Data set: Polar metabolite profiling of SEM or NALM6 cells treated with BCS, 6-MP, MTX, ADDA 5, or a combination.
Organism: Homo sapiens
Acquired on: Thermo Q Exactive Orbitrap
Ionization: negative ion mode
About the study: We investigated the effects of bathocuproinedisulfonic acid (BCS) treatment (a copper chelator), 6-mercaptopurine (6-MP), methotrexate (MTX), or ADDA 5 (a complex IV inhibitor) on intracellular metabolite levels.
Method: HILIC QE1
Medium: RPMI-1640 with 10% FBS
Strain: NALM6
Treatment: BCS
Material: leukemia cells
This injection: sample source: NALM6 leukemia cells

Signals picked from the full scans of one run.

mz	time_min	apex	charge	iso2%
365.015	6.07	6.1e5	-	-
244.047	6.07	5.7e5	-	-
395.001	6.07	5.5e5	-	-
253.003	6.07	5.0e5	-	-
256.066	6.07	4.7e5	-	-
688.003	6.07	4.1e5	-	-
319.068	6.07	4.1e5	-	-
299.999	6.07	4.1e5	-	-
85.030	6.10	4.9e6	-	-
130.023	6.10	3.5e6	-	-
71.014	6.10	2.8e6	-	-
193.024	6.10	9.9e5	-	-
76.012	6.10	9.2e5	-	-
161.046	6.10	7.9e5	-	-
129.015	6.10	4.2e5	-	-
353.037	6.10	4.0e5	-	-
228.013	6.13	5.8e6	1	51
272.003	6.13	2.1e6	-	-
241.021	6.13	1.2e6	-	-
389.074	6.13	9.5e5	-	-
105.024	6.13	7.9e5	-	-
194.046	6.13	4.6e5	-	-
385.053	6.13	4.5e5	-	-
120.999	6.15	1.2e6	-	-
99.009	6.18	6.3e6	-	-
87.009	6.18	4.6e6	-	-
177.041	6.18	3.9e6	-	-
123.999	6.18	3.9e6	-	-
127.004	6.18	3.6e6	-	-
130.022	6.18	2.8e6	-	-
192.052	6.18	2.5e6	-	-
199.983	6.18	2.4e6	-	-
131.018	6.18	2.3e6	-	-
88.988	6.18	2.0e6	-	-
307.003	6.18	1.9e6	-	-
242.029	6.18	1.9e6	1	16
291.975	6.18	1.6e6	-	-
302.052	6.18	1.5e6	-	-
168.984	6.18	1.5e6	-	-
227.068	6.18	1.3e6	-	-
